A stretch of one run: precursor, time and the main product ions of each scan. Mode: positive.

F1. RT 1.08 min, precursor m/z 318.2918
peak 44.052 / 8
peak 57.071 / 8
peak 70.067 / 16
peak 71.087 / 8
peak 88.078 / 52
peak 102.096 / 8
peak 147.087 / 8
peak 212.239 / 8
peak 256.275 / 100
peak 282.267 / 12

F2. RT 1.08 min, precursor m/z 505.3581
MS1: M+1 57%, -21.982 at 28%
peak 130.088 / 100
peak 160.999 / 20
peak 178.098 / 20
peak 226.087 / 20
peak 256.272 / 40
peak 282.281 / 20
peak 283.065 / 20
peak 286.859 / 20
peak 307.297 / 20
peak 318.311 / 40

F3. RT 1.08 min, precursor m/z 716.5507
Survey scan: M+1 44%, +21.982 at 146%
peak 44.051 / 2
peak 184.078 / 19
peak 237.225 / 2
peak 280.268 / 2
peak 308.294 / 2
peak 311.267 / 2
peak 452.291 / 2
peak 547.495 / 3
peak 575.529 / 100
peak 688.563 / 2

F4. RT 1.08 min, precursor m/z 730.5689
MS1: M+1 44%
peak 86.099 / 1
peak 184.079 / 97
peak 730.569 / 100

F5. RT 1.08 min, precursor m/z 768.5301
peak 184.079 / 46
peak 340.307 / 1
peak 626.541 / 1
peak 627.558 / 13
peak 709.507 / 1
peak 730.572 / 100

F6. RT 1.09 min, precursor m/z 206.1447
peak 43.019 / 33
peak 47.978 / 33
peak 58.069 / 67
peak 59.055 / 33
peak 67.057 / 33
peak 74.024 / 33
peak 76.077 / 100
peak 84.046 / 33
peak 85.068 / 33
peak 95.049 / 67

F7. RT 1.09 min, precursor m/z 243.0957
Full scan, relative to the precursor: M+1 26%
peak 72.908 / 7
peak 81.077 / 7
peak 93.070 / 7
peak 94.004 / 7
peak 103.068 / 7
peak 145.081 / 14
peak 172.093 / 59
peak 198.074 / 100
peak 226.096 / 14
peak 243.096 / 36

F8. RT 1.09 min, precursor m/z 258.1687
peak 57.069 / 17
peak 70.067 / 100
peak 84.084 / 17
peak 86.095 / 17
peak 91.056 / 25
peak 105.071 / 33
peak 112.117 / 17
peak 117.077 / 25
peak 119.087 / 17
peak 144.089 / 42

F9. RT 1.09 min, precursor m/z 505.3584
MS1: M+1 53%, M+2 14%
peak 70.067 / 14
peak 88.074 / 14
peak 106.089 / 14
peak 130.090 / 100
peak 139.135 / 14
peak 184.078 / 14
peak 270.279 / 14
peak 288.293 / 93
peak 292.155 / 14
peak 376.277 / 21

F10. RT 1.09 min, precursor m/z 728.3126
peak 86.096 / 3
peak 125.002 / 2
peak 184.080 / 100
peak 186.914 / 2
peak 455.756 / 2
peak 587.520 / 5
peak 618.920 / 2
peak 639.447 / 2
peak 726.302 / 2

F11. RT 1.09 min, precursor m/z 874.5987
peak 184.076 / 81
peak 239.823 / 22
peak 281.759 / 11
peak 587.530 / 44
peak 599.520 / 22
peak 721.484 / 22
peak 728.549 / 100
peak 815.424 / 22
peak 819.594 / 44
peak 857.678 / 22

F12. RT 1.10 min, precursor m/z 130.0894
peak 43.057 / 1
peak 68.051 / 1
peak 70.067 / 100
peak 77.042 / 2
peak 103.058 / 2

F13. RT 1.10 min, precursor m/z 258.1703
peak 57.069 / 6
peak 70.069 / 100
peak 71.087 / 6
peak 84.081 / 6
peak 91.055 / 8
peak 98.986 / 6
peak 103.057 / 6
peak 104.107 / 6
peak 117.073 / 11
peak 144.087 / 28

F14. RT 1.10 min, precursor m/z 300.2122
peak 45.034 / 26
peak 55.056 / 3
peak 56.052 / 6
peak 69.075 / 3
peak 81.072 / 5
peak 89.062 / 100
peak 95.088 / 5
peak 133.089 / 17
peak 252.277 / 10
peak 282.286 / 11

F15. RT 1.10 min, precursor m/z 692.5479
peak 92.920 / 7
peak 143.925 / 4
peak 147.993 / 4
peak 183.790 / 7
peak 184.081 / 100
peak 292.751 / 7
peak 339.037 / 7
peak 361.692 / 7
peak 551.514 / 11
peak 692.544 / 55

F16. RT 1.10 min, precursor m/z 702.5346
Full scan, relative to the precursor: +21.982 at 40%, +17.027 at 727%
peak 165.161 / 2
peak 178.122 / 2
peak 184.078 / 100
peak 185.084 / 4
peak 287.197 / 4
peak 356.257 / 4
peak 403.038 / 4
peak 561.506 / 19
peak 692.555 / 4
peak 702.532 / 36

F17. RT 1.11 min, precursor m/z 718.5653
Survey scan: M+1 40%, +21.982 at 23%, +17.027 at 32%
peak 86.096 / 2
peak 184.078 / 100
peak 576.524 / 1
peak 577.544 / 8
peak 718.569 / 73

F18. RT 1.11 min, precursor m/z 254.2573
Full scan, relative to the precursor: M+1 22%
peak 56.084 / 50
peak 65.936 / 50
peak 86.010 / 50
peak 111.958 / 50
peak 114.032 / 50
peak 124.109 / 50
peak 131.946 / 50
peak 223.887 / 100
peak 225.893 / 100
peak 226.282 / 100

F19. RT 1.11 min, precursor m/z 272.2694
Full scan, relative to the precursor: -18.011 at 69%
peak 55.054 / 67
peak 57.070 / 100
peak 67.055 / 67
peak 71.086 / 67
peak 75.031 / 67
peak 88.077 / 67
peak 109.071 / 67
peak 184.057 / 67
peak 212.243 / 67
peak 233.860 / 67

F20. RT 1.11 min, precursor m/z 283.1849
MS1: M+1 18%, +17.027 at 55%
peak 57.071 / 2
peak 70.067 / 2
peak 71.087 / 2
peak 88.078 / 7
peak 102.095 / 3
peak 106.089 / 6
peak 230.250 / 2
peak 256.270 / 19
peak 274.282 / 100

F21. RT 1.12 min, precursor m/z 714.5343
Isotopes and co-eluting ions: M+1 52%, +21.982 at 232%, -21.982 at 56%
peak 44.050 / 7
peak 63.895 / 4
peak 118.080 / 4
peak 184.078 / 18
peak 248.736 / 4
peak 283.278 / 7
peak 452.294 / 7
peak 547.511 / 11
peak 573.505 / 100
peak 712.404 / 7

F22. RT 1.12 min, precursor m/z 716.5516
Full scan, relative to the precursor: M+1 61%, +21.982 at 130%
peak 184.081 / 23
peak 265.257 / 1
peak 573.512 / 2
peak 575.526 / 100
peak 716.551 / 12

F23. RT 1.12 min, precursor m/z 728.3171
peak 112.065 / 2
peak 184.081 / 100
peak 185.086 / 2
peak 575.519 / 25
peak 587.526 / 4
peak 674.741 / 2
peak 716.563 / 3

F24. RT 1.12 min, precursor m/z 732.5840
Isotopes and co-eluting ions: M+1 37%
peak 184.081 / 93
peak 732.583 / 100

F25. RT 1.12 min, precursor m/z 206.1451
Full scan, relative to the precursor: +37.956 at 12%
peak 43.019 / 13
peak 56.015 / 17
peak 58.067 / 33
peak 67.054 / 17
peak 69.073 / 21
peak 74.026 / 21
peak 76.078 / 100
peak 84.047 / 17
peak 85.069 / 17
peak 95.051 / 39

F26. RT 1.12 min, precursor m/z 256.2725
peak 43.021 / 4
peak 45.035 / 100
peak 60.082 / 8
peak 71.088 / 8
peak 88.077 / 16
peak 89.065 / 63
peak 133.094 / 12
peak 212.239 / 8
peak 244.068 / 8
peak 256.270 / 20

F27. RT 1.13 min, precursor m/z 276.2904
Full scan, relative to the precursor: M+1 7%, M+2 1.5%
peak 57.070 / 7
peak 70.068 / 9
peak 88.078 / 14
peak 89.081 / 9
peak 102.095 / 5
peak 106.089 / 10
peak 107.093 / 10
peak 108.093 / 5
peak 258.288 / 15
peak 276.287 / 100

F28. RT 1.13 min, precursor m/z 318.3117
peak 57.071 / 4
peak 70.067 / 6
peak 88.078 / 19
peak 102.092 / 12
peak 114.075 / 3
peak 256.273 / 100
peak 276.290 / 4
peak 282.276 / 3
peak 300.304 / 7
peak 318.313 / 81

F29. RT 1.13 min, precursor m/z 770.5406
peak 60.081 / 2
peak 86.099 / 3
peak 88.079 / 2
peak 125.002 / 3
peak 184.080 / 100
peak 185.086 / 3
peak 256.273 / 7
peak 318.316 / 5
peak 629.563 / 9
peak 711.448 / 9

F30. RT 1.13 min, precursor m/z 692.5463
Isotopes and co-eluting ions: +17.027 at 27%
peak 76.950 / 6
peak 169.171 / 3
peak 170.014 / 3
peak 176.888 / 3
peak 178.025 / 3
peak 184.078 / 100
peak 185.046 / 3
peak 515.998 / 6
peak 521.574 / 6
peak 692.544 / 37

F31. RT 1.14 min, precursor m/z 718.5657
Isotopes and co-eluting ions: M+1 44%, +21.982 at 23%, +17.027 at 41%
peak 86.099 / 2
peak 184.079 / 100
peak 577.534 / 5
peak 718.569 / 77

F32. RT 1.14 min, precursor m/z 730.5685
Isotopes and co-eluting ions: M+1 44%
peak 184.079 / 96
peak 730.568 / 100

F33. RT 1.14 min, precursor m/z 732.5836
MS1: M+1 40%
peak 184.079 / 88
peak 730.565 / 3
peak 732.583 / 100

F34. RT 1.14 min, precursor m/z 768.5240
peak 184.078 / 40
peak 627.554 / 9
peak 732.583 / 100

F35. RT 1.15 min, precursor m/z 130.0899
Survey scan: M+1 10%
peak 68.051 / 2
peak 70.067 / 100
peak 77.042 / 1

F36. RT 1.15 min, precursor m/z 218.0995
peak 57.070 / 2
peak 68.053 / 2
peak 70.066 / 36
peak 71.084 / 2
peak 87.029 / 2
peak 91.056 / 3
peak 118.069 / 16
peak 128.054 / 3
peak 145.079 / 100
peak 147.059 / 4

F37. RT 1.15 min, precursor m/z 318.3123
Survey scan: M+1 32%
peak 43.054 / 1
peak 57.070 / 4
peak 70.066 / 10
peak 88.078 / 18
peak 102.093 / 10
peak 145.079 / 2
peak 256.272 / 100
peak 282.269 / 2
peak 300.299 / 6
peak 318.316 / 70

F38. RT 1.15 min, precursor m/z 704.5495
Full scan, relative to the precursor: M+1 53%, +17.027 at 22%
peak 86.096 / 2
peak 125.002 / 1
peak 184.079 / 100
peak 256.272 / 2
peak 318.313 / 2
peak 563.516 / 1
peak 704.552 / 62

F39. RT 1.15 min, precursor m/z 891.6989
peak 106.895 / 7
peak 126.852 / 7
peak 184.079 / 100
peak 293.196 / 4
peak 296.026 / 4
peak 306.303 / 4
peak 549.021 / 7
peak 699.711 / 7
peak 704.537 / 89
peak 732.556 / 7

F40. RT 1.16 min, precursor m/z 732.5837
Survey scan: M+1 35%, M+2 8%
peak 184.079 / 87
peak 732.583 / 100

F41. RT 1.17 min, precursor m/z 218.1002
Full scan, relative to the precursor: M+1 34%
peak 58.999 / 3
peak 64.906 / 3
peak 70.014 / 3
peak 86.993 / 3
peak 88.042 / 3
peak 91.056 / 5
peak 92.025 / 3
peak 97.110 / 3
peak 118.069 / 11
peak 145.079 / 100

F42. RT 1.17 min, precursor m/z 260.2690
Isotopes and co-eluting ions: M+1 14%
peak 43.019 / 25
peak 57.073 / 50
peak 65.004 / 25
peak 69.072 / 25
peak 70.070 / 25
peak 88.075 / 75
peak 95.089 / 50
peak 145.079 / 100
peak 163.081 / 50
peak 260.272 / 75

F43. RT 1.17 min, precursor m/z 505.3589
peak 57.050 / 3
peak 61.921 / 3
peak 63.946 / 3
peak 69.059 / 3
peak 70.070 / 3
peak 78.992 / 3
peak 130.087 / 100
peak 153.163 / 3
peak 370.079 / 6
peak 376.266 / 12

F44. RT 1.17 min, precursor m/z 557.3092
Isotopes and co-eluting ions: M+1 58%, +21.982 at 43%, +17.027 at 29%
peak 52.957 / 20
peak 93.068 / 40
peak 108.876 / 20
peak 119.076 / 20
peak 130.085 / 40
peak 136.965 / 20
peak 155.017 / 40
peak 157.107 / 20
peak 163.156 / 20
peak 385.296 / 100

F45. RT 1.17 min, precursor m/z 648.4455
peak 115.003 / 20
peak 118.851 / 20
peak 142.840 / 20
peak 157.939 / 20
peak 172.027 / 20
peak 184.081 / 100
peak 206.220 / 40
peak 309.687 / 40
peak 368.291 / 40
peak 369.114 / 40

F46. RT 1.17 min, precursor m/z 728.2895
peak 71.075 / 2
peak 86.094 / 2
peak 184.078 / 100
peak 185.221 / 2
peak 492.326 / 2
peak 587.523 / 5
peak 618.155 / 2
peak 669.465 / 2
peak 726.252 / 2

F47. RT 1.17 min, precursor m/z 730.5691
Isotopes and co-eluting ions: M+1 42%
peak 184.079 / 98
peak 730.568 / 100

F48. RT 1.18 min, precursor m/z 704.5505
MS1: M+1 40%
peak 125.004 / 1
peak 184.080 / 100
peak 704.549 / 59

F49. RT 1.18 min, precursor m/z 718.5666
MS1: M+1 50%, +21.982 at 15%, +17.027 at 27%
peak 86.098 / 2
peak 184.080 / 100
peak 577.538 / 5
peak 704.557 / 4
peak 718.570 / 77

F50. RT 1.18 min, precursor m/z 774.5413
peak 56.051 / 1
peak 125.002 / 3
peak 184.078 / 100
peak 185.082 / 4
peak 186.087 / 2
peak 385.291 / 2
peak 577.544 / 4
peak 715.476 / 2
peak 718.570 / 25
peak 756.581 / 3

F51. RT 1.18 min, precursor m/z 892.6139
peak 109.013 / 13
peak 184.076 / 61
peak 185.086 / 13
peak 454.311 / 13
peak 474.682 / 13
peak 694.869 / 13
peak 699.150 / 13
peak 751.615 / 13
peak 774.636 / 100
peak 845.612 / 13

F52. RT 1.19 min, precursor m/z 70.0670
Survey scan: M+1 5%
peak 40.690 / 8
peak 41.026 / 8
peak 41.280 / 16
peak 41.457 / 8
peak 41.584 / 16
peak 42.035 / 23
peak 43.055 / 16
peak 44.082 / 16
peak 45.657 / 16
peak 70.066 / 100

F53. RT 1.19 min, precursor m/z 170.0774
peak 44.052 / 8
peak 70.034 / 8
peak 92.051 / 23
peak 93.062 / 48
peak 96.047 / 8
peak 116.052 / 20
peak 128.054 / 16
peak 143.065 / 44
peak 153.050 / 48
peak 170.081 / 100

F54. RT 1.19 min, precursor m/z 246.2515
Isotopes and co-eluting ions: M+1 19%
peak 41.042 / 6
peak 43.054 / 12
peak 57.071 / 18
peak 70.067 / 48
peak 88.077 / 78
peak 102.096 / 9
peak 106.088 / 38
peak 202.228 / 9
peak 228.235 / 24
peak 246.251 / 100

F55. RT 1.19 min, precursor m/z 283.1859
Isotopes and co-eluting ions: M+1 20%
peak 45.034 / 100
peak 57.071 / 67
peak 85.027 / 67
peak 89.061 / 67
peak 93.072 / 67
peak 106.086 / 33
peak 107.090 / 33
peak 114.966 / 33
peak 246.255 / 100
peak 267.025 / 67

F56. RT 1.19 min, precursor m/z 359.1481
peak 43.018 / 25
peak 49.050 / 25
peak 58.078 / 25
peak 69.058 / 25
peak 73.039 / 25
peak 81.038 / 25
peak 117.058 / 50
peak 157.119 / 50
peak 243.090 / 100
peak 342.108 / 75

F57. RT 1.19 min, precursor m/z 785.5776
peak 86.099 / 4
peak 125.000 / 1
peak 184.080 / 100
peak 185.084 / 14
peak 186.079 / 3
peak 726.491 / 1
peak 728.553 / 1

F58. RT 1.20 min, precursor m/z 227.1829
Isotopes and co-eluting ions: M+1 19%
peak 57.071 / 25
peak 68.101 / 25
peak 69.074 / 50
peak 70.067 / 25
peak 96.084 / 100
peak 100.113 / 50
peak 113.111 / 50
peak 114.095 / 74
peak 210.089 / 37
peak 227.179 / 50

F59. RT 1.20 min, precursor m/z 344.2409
peak 45.034 / 40
peak 74.062 / 3
peak 87.047 / 3
peak 89.062 / 100
peak 98.986 / 26
peak 133.089 / 58
peak 175.000 / 7
peak 177.118 / 14
peak 327.086 / 7
peak 327.218 / 5

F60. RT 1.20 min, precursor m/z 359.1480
peak 60.026 / 50
peak 71.050 / 50
peak 73.030 / 100
peak 89.065 / 50
peak 99.049 / 50
peak 104.081 / 50
peak 117.059 / 50
peak 133.090 / 50
peak 243.105 / 75
peak 285.117 / 75

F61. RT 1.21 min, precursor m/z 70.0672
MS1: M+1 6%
peak 40.136 / 29
peak 41.028 / 33
peak 43.019 / 29
peak 44.011 / 29
peak 50.960 / 29
peak 53.013 / 33
peak 65.177 / 33
peak 67.326 / 33
peak 68.055 / 33
peak 70.068 / 100

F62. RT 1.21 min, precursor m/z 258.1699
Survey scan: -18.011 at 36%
peak 70.067 / 100
peak 91.061 / 5
peak 92.052 / 3
peak 103.973 / 3
peak 104.104 / 3
peak 140.075 / 3
peak 144.084 / 35
peak 149.835 / 3
peak 157.077 / 3
peak 161.118 / 3

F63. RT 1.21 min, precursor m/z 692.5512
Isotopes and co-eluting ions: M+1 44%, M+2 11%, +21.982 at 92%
peak 86.099 / 6
peak 145.959 / 3
peak 184.080 / 100
peak 185.067 / 3
peak 210.062 / 3
peak 251.129 / 3
peak 353.200 / 3
peak 547.491 / 27
peak 550.508 / 6
peak 688.563 / 6

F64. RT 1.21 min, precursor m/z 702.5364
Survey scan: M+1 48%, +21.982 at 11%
peak 43.932 / 2
peak 86.100 / 4
peak 95.107 / 2
peak 96.861 / 2
peak 98.985 / 2
peak 125.000 / 2
peak 184.078 / 100
peak 547.498 / 12
peak 561.510 / 14
peak 692.540 / 9

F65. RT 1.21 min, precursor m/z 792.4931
peak 130.093 / 5
peak 184.080 / 68
peak 339.309 / 5
peak 561.523 / 8
peak 602.969 / 5
peak 603.556 / 10
peak 649.547 / 8
peak 650.565 / 5
peak 651.562 / 100
peak 775.598 / 8

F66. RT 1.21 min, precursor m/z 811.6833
peak 184.080 / 100
peak 185.084 / 15
peak 186.081 / 6
peak 262.062 / 5
peak 588.791 / 3
peak 651.562 / 12
peak 731.568 / 3
peak 752.497 / 3
peak 754.588 / 3
peak 792.618 / 9

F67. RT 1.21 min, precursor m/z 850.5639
peak 184.078 / 85
peak 185.082 / 13
peak 196.972 / 13
peak 329.207 / 13
peak 394.096 / 13
peak 752.551 / 13
peak 803.516 / 13
peak 811.632 / 100
peak 817.556 / 13
peak 832.625 / 13

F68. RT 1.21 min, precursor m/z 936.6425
peak 184.078 / 100
peak 192.807 / 16
peak 195.216 / 16
peak 226.284 / 16
peak 226.898 / 16
peak 236.087 / 16
peak 259.951 / 16
peak 304.797 / 32
peak 417.685 / 32
peak 850.683 / 32

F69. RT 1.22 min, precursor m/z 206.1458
peak 41.041 / 15
peak 46.028 / 15
peak 56.013 / 20
peak 57.071 / 20
peak 58.066 / 45
peak 67.055 / 25
peak 74.024 / 30
peak 76.076 / 100
peak 95.055 / 25
peak 102.060 / 20

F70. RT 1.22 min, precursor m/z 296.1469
peak 45.936 / 10
peak 53.933 / 10
peak 55.056 / 10
peak 57.074 / 10
peak 59.052 / 19
peak 87.052 / 19
peak 117.071 / 19
peak 149.029 / 62
peak 150.083 / 100
peak 164.100 / 29

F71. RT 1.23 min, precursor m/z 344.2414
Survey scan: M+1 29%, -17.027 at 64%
peak 45.034 / 47
peak 73.066 / 4
peak 87.047 / 4
peak 89.061 / 100
peak 98.986 / 9
peak 130.093 / 4
peak 133.092 / 38
peak 177.114 / 5
peak 327.091 / 7
peak 327.215 / 5

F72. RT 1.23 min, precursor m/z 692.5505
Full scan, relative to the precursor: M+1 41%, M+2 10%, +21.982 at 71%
peak 64.009 / 1
peak 86.098 / 2
peak 125.003 / 1
peak 153.833 / 1
peak 170.097 / 1
peak 184.079 / 100
peak 428.664 / 1
peak 549.518 / 2
peak 551.513 / 2
peak 692.543 / 43

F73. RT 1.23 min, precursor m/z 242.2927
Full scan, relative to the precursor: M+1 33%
peak 69.070 / 50
peak 71.089 / 50
peak 113.131 / 50
peak 141.912 / 50
peak 142.157 / 50
peak 152.138 / 43
peak 157.900 / 43
peak 217.252 / 50
peak 240.195 / 50
peak 242.295 / 100

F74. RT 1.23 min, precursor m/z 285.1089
peak 45.038 / 17
peak 69.035 / 17
peak 71.089 / 17
peak 83.054 / 17
peak 171.099 / 34
peak 186.106 / 34
peak 214.108 / 100
peak 238.093 / 34
peak 242.109 / 34
peak 268.098 / 34

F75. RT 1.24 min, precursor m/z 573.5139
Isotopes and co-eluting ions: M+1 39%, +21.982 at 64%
peak 94.063 / 50
peak 98.990 / 100
peak 123.125 / 50
peak 135.156 / 100
peak 184.799 / 50
peak 235.190 / 50
peak 237.229 / 50
peak 255.265 / 50
peak 280.192 / 50
peak 573.518 / 100

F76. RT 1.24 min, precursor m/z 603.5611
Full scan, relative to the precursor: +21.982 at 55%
peak 69.074 / 10
peak 81.078 / 10
peak 111.121 / 5
peak 135.120 / 5
peak 165.168 / 5
peak 227.079 / 5
peak 235.880 / 5
peak 247.244 / 5
peak 265.261 / 14
peak 603.559 / 100

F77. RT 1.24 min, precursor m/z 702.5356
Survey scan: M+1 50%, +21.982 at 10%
peak 184.079 / 100
peak 240.947 / 2
peak 265.167 / 2
peak 547.481 / 9
peak 561.516 / 14
peak 658.781 / 2
peak 702.535 / 53

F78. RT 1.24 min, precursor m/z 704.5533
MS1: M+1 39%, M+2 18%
peak 184.079 / 100
peak 704.552 / 68

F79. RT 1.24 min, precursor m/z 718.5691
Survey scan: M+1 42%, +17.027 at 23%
peak 86.098 / 2
peak 125.002 / 1
peak 184.079 / 100
peak 577.537 / 4
peak 704.552 / 9
peak 718.565 / 80

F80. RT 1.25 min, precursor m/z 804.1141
peak 86.096 / 2
peak 184.079 / 100
peak 663.551 / 1
peak 745.515 / 2

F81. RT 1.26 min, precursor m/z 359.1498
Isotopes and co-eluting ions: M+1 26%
peak 45.035 / 50
peak 59.051 / 50
peak 73.030 / 75
peak 100.057 / 50
peak 117.059 / 50
peak 142.146 / 50
peak 243.098 / 100
peak 269.118 / 50
peak 285.116 / 75
peak 336.057 / 50

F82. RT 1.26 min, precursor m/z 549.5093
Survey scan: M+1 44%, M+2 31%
peak 57.072 / 12
peak 83.086 / 18
peak 97.106 / 12
peak 132.939 / 6
peak 135.123 / 6
peak 149.132 / 6
peak 183.789 / 6
peak 191.793 / 6
peak 278.069 / 12
peak 549.511 / 100

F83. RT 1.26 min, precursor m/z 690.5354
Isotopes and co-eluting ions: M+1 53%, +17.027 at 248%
peak 181.923 / 3
peak 182.071 / 3
peak 184.081 / 59
peak 188.063 / 3
peak 189.780 / 3
peak 205.055 / 6
peak 259.026 / 6
peak 280.277 / 6
peak 548.496 / 10
peak 549.511 / 100

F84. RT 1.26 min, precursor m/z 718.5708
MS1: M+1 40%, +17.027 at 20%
peak 86.097 / 2
peak 184.081 / 100
peak 577.532 / 3
peak 718.567 / 78

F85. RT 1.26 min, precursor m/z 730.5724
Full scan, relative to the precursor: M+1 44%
peak 184.081 / 100
peak 730.570 / 99

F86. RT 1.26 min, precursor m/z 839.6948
peak 184.081 / 55
peak 730.570 / 100

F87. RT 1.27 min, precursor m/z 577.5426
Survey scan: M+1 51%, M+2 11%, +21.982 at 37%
peak 71.085 / 8
peak 81.073 / 8
peak 83.091 / 7
peak 95.085 / 6
peak 97.104 / 4
peak 109.105 / 7
peak 121.104 / 4
peak 239.250 / 8
peak 265.258 / 6
peak 577.542 / 100

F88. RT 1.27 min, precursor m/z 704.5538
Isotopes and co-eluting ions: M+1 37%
peak 184.081 / 100
peak 704.554 / 67

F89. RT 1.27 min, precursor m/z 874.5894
peak 51.012 / 1
peak 107.977 / 1
peak 125.003 / 1
peak 130.962 / 1
peak 132.868 / 1
peak 184.081 / 72
peak 242.183 / 1
peak 704.550 / 100
peak 731.581 / 2
peak 819.584 / 5

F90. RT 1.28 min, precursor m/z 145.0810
peak 44.050 / 11
peak 57.070 / 11
peak 62.929 / 100
peak 74.027 / 11
peak 91.060 / 32
peak 103.957 / 17
peak 117.057 / 17
peak 118.068 / 70
peak 128.054 / 28
peak 131.965 / 17

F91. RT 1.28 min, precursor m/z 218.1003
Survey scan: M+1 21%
peak 91.057 / 2
peak 106.089 / 1
peak 118.068 / 11
peak 128.056 / 1
peak 130.069 / 6
peak 145.080 / 100
peak 146.062 / 5
peak 147.061 / 19
peak 157.083 / 4
peak 173.081 / 3

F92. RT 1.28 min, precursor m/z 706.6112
peak 86.099 / 2
peak 125.003 / 1
peak 184.081 / 100
peak 185.081 / 10
peak 186.079 / 5

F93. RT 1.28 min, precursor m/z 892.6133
peak 184.079 / 71
peak 185.089 / 7
peak 370.283 / 7
peak 395.324 / 7
peak 398.182 / 7
peak 430.061 / 7
peak 640.864 / 7
peak 706.563 / 100
peak 732.445 / 7
peak 768.524 / 7

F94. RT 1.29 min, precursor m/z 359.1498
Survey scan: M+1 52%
peak 45.035 / 21
peak 49.911 / 21
peak 59.050 / 21
peak 71.051 / 32
peak 73.034 / 32
peak 99.045 / 21
peak 117.056 / 100
peak 243.098 / 87
peak 285.109 / 59
peak 359.153 / 32

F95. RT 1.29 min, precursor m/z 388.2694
peak 45.035 / 29
peak 57.072 / 11
peak 71.089 / 11
peak 83.055 / 8
peak 89.063 / 100
peak 101.062 / 19
peak 111.047 / 14
peak 129.056 / 53
peak 133.090 / 53
peak 177.118 / 17

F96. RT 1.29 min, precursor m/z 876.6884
peak 173.921 / 14
peak 184.079 / 62
peak 332.262 / 14
peak 344.947 / 14
peak 419.841 / 14
peak 436.403 / 14
peak 547.493 / 88
peak 603.544 / 14
peak 821.625 / 35
peak 876.679 / 100

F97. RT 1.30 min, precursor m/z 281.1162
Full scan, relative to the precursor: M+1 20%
peak 62.071 / 12
peak 89.115 / 12
peak 122.074 / 36
peak 123.081 / 100
peak 136.068 / 24
peak 149.030 / 36
peak 150.031 / 65
peak 151.038 / 48
peak 220.179 / 24
peak 281.112 / 24

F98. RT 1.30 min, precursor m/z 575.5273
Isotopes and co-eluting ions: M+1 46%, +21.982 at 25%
peak 69.071 / 7
peak 83.087 / 13
peak 95.088 / 10
peak 109.102 / 7
peak 121.100 / 7
peak 135.123 / 7
peak 137.138 / 7
peak 237.226 / 10
peak 386.281 / 7
peak 575.521 / 100

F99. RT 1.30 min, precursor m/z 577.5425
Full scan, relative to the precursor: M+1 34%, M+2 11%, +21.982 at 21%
peak 57.071 / 3
peak 69.070 / 3
peak 81.075 / 4
peak 83.090 / 4
peak 95.089 / 7
peak 111.118 / 4
peak 239.248 / 4
peak 265.265 / 8
peak 575.521 / 6
peak 577.542 / 100

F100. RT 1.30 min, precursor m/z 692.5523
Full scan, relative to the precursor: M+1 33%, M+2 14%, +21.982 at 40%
peak 86.099 / 3
peak 98.989 / 1
peak 123.121 / 1
peak 125.001 / 1
peak 184.079 / 100
peak 265.265 / 1
peak 416.297 / 1
peak 551.518 / 5
peak 577.542 / 4
peak 692.549 / 40

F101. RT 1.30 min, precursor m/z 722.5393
peak 184.079 / 100
peak 185.083 / 29
peak 186.088 / 12
peak 187.090 / 6
peak 245.294 / 6
peak 359.278 / 6
peak 361.282 / 6
peak 364.269 / 12
peak 527.095 / 6
peak 692.556 / 31

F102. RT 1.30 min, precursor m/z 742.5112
peak 86.104 / 4
peak 184.079 / 65
peak 313.285 / 4
peak 314.281 / 4
peak 382.124 / 4
peak 462.312 / 4
peak 600.540 / 5
peak 601.546 / 100
peak 683.415 / 7
peak 722.603 / 5

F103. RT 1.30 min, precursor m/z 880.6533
peak 86.097 / 12
peak 157.127 / 12
peak 184.081 / 100
peak 185.079 / 6
peak 195.106 / 6
peak 582.891 / 12
peak 601.533 / 41
peak 742.585 / 34
peak 862.637 / 12
peak 863.570 / 12

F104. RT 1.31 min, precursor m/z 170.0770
peak 44.051 / 7
peak 72.083 / 7
peak 81.070 / 7
peak 93.058 / 23
peak 107.055 / 10
peak 115.059 / 7
peak 116.054 / 44
peak 143.063 / 59
peak 153.049 / 47
peak 170.078 / 100

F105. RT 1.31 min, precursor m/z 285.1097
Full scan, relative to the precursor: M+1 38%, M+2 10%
peak 69.040 / 24
peak 73.029 / 16
peak 93.970 / 16
peak 159.107 / 16
peak 170.084 / 16
peak 171.102 / 33
peak 184.096 / 16
peak 186.109 / 24
peak 214.102 / 100
peak 242.099 / 45

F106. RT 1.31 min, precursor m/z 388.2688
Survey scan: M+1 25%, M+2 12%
peak 45.033 / 17
peak 71.089 / 7
peak 83.049 / 4
peak 89.060 / 100
peak 101.065 / 7
peak 111.045 / 16
peak 117.097 / 4
peak 129.058 / 36
peak 133.090 / 49
peak 177.112 / 11

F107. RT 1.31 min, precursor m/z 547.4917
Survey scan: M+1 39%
peak 67.055 / 17
peak 69.074 / 17
peak 71.088 / 9
peak 81.070 / 9
peak 83.087 / 17
peak 89.059 / 9
peak 121.101 / 17
peak 237.230 / 34
peak 265.261 / 17
peak 547.493 / 100

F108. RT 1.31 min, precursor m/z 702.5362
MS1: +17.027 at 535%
peak 71.074 / 2
peak 86.100 / 2
peak 104.112 / 1
peak 117.092 / 1
peak 124.998 / 2
peak 184.077 / 100
peak 547.509 / 3
peak 561.504 / 11
peak 606.627 / 1
peak 702.533 / 53

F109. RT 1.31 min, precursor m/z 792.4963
peak 86.100 / 3
peak 184.083 / 76
peak 266.266 / 3
peak 355.296 / 3
peak 561.524 / 4
peak 603.547 / 7
peak 649.527 / 5
peak 650.541 / 5
peak 651.556 / 100
peak 702.541 / 8

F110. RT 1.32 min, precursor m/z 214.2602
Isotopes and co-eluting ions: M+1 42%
peak 43.011 / 20
peak 43.928 / 20
peak 46.066 / 60
peak 54.985 / 20
peak 57.072 / 80
peak 60.048 / 20
peak 70.067 / 20
peak 80.051 / 40
peak 95.089 / 60
peak 214.262 / 100

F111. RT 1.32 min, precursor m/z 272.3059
peak 41.041 / 9
peak 43.054 / 14
peak 44.051 / 9
peak 57.071 / 18
peak 58.065 / 9
peak 62.061 / 26
peak 66.987 / 9
peak 71.086 / 39
peak 75.026 / 100
peak 85.103 / 23

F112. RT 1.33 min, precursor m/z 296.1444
peak 40.029 / 11
peak 57.069 / 11
peak 59.049 / 39
peak 73.028 / 11
peak 85.028 / 11
peak 87.044 / 21
peak 136.064 / 31
peak 149.029 / 49
peak 150.083 / 58
peak 164.095 / 100

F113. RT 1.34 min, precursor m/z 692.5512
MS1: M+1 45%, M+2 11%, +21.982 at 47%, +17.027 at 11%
peak 86.100 / 2
peak 184.079 / 100
peak 185.084 / 1
peak 551.507 / 3
peak 692.550 / 46

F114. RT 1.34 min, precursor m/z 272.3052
peak 57.072 / 49
peak 58.064 / 24
peak 62.062 / 49
peak 71.088 / 24
peak 75.029 / 100
peak 87.046 / 24
peak 104.072 / 24
peak 212.251 / 24
peak 262.283 / 24
peak 272.309 / 36

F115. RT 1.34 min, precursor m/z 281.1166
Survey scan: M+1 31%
peak 57.070 / 8
peak 81.048 / 11
peak 82.058 / 6
peak 122.073 / 24
peak 123.081 / 100
peak 149.034 / 8
peak 150.031 / 16
peak 151.031 / 23
peak 202.057 / 8
peak 281.115 / 28

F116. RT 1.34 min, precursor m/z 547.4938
peak 69.068 / 8
peak 81.072 / 8
peak 95.086 / 13
peak 109.101 / 8
peak 111.118 / 8
peak 135.124 / 8
peak 219.218 / 17
peak 237.231 / 17
peak 305.153 / 13
peak 547.494 / 100

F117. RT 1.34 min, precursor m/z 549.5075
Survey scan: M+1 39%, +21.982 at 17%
peak 71.087 / 6
peak 81.074 / 9
peak 95.089 / 9
peak 109.102 / 12
peak 123.120 / 6
peak 135.116 / 6
peak 149.141 / 6
peak 211.206 / 9
peak 239.244 / 9
peak 549.502 / 100

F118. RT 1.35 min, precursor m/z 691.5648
peak 60.083 / 10
peak 137.817 / 5
peak 170.078 / 5
peak 184.077 / 93
peak 185.088 / 10
peak 186.824 / 5
peak 199.092 / 5
peak 371.762 / 10
peak 549.505 / 10
peak 550.510 / 100

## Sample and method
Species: Homo sapiens
MS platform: ABI Sciex 6600 TripleTOF
Genotype: wild type
Material: breast cancer cells
Strain: MCF-7
Sample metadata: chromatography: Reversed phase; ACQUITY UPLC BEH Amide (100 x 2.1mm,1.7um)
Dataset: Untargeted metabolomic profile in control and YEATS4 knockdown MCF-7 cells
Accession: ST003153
